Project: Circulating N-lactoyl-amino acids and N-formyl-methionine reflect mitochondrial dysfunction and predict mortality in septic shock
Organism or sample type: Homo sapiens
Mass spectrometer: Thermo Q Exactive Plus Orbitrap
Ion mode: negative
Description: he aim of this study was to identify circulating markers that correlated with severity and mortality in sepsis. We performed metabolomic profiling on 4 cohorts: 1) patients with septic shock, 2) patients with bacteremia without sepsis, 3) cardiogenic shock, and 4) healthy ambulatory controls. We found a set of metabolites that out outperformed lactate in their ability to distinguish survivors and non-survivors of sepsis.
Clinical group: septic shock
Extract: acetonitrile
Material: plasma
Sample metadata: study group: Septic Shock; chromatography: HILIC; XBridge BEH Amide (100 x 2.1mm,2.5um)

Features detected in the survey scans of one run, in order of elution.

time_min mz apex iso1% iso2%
3.22 194.906 1.1e5 - -
3.22 476.182 1.1e5 45 -
3.22 281.114 1.0e5 - -
3.22 186.077 9.7e4 - -
3.22 169.834 9.2e4 - -
3.22 209.934 9.1e4 - -
3.22 495.245 8.7e4 - -
3.22 387.167 6.6e4 - -
3.22 228.813 6.1e4 - -
3.22 245.139 6.0e4 - -
3.22 112.057 5.7e4 - -
3.22 236.056 5.4e4 - -
3.22 336.661 5.1e4 - -
3.22 343.149 4.8e4 - -
3.22 221.970 4.7e4 - -
3.22 303.049 4.3e4 - -
3.22 303.067 4.2e4 - -
3.22 294.179 4.0e4 - -
3.22 469.141 3.9e4 - -
3.22 200.056 3.6e4 - -
3.24 419.111 8.5e5 21 30
3.24 214.028 8.3e5 14 34
3.24 279.099 6.1e5 18 -
3.24 162.842 5.8e5 - -
3.24 217.027 5.8e5 9 39
3.24 391.104 5.5e5 25 -
3.24 532.150 5.2e5 30 -
3.24 108.902 5.1e5 - -
3.24 164.840 5.1e5 - -
3.24 239.092 4.9e5 19 -
3.24 220.971 4.7e5 - -
3.24 172.007 3.9e5 - -
3.24 265.061 3.6e5 - -
3.24 210.932 3.3e5 - -
3.24 193.062 3.2e5 - -
3.24 219.037 3.1e5 - -
3.24 526.248 3.0e5 34 -
3.24 388.009 2.6e5 - -
3.24 113.049 2.4e5 - -
3.24 465.249 2.3e5 22 -
3.24 583.297 2.1e5 29 -
3.24 509.275 1.9e5 - -
3.24 167.035 1.8e5 - -
3.24 440.138 1.8e5 20 33
3.24 261.087 1.8e5 - -
3.24 568.127 1.7e5 - -
3.24 186.041 1.6e5 - -
3.24 211.061 1.5e5 - -
3.24 390.006 1.4e5 - -
3.24 343.995 1.4e5 - -
3.24 257.078 1.3e5 - -
3.24 271.041 1.3e5 - -
3.24 313.120 1.3e5 - -
3.24 257.151 1.3e5 - -
3.24 427.080 1.2e5 - -
3.24 329.152 1.1e5 - -
3.24 197.032 1.1e5 - -
3.24 552.133 9.5e4 - -
3.24 273.057 9.2e4 - -
3.24 250.982 8.7e4 - -
3.24 451.219 8.6e4 - -
3.24 110.025 8.4e4 - -
3.24 221.034 7.6e4 - -
3.24 407.192 7.4e4 - -
3.24 159.030 7.2e4 - -
3.24 277.033 6.6e4 - -
3.24 384.718 6.6e4 - -
3.24 344.730 6.6e4 - -
3.24 400.692 6.1e4 - -
3.24 595.385 6.1e4 - -
3.24 221.053 6.0e4 - -
3.24 202.960 5.9e4 - -
3.24 161.842 5.7e4 - -
3.24 128.999 5.7e4 - -
3.24 352.155 5.7e4 - -
3.24 241.030 5.5e4 - -
3.24 476.115 5.5e4 - -
3.24 112.896 5.4e4 - -
3.24 199.007 5.3e4 - -
3.24 433.236 5.0e4 - -
3.24 231.028 4.8e4 - -
3.24 94.030 4.7e4 - -
3.24 282.033 4.5e4 - -
3.24 249.124 4.4e4 - -
3.24 400.101 4.3e4 - -
3.24 193.024 4.3e4 - -
3.24 118.969 4.0e4 - -
3.24 95.952 3.8e4 - -
3.26 134.061 6.4e5 9 -
3.26 197.045 4.6e5 11 -
3.26 188.093 2.4e5 - -
3.26 166.835 1.8e5 - -
3.26 222.968 1.6e5 - -
3.26 158.939 1.6e5 - -
3.26 71.014 1.5e5 - -
3.26 149.025 1.4e5 - -
3.26 170.997 1.4e5 - -
3.26 243.027 1.2e5 - -
3.26 179.048 1.2e5 - -
3.26 326.107 1.1e5 - -
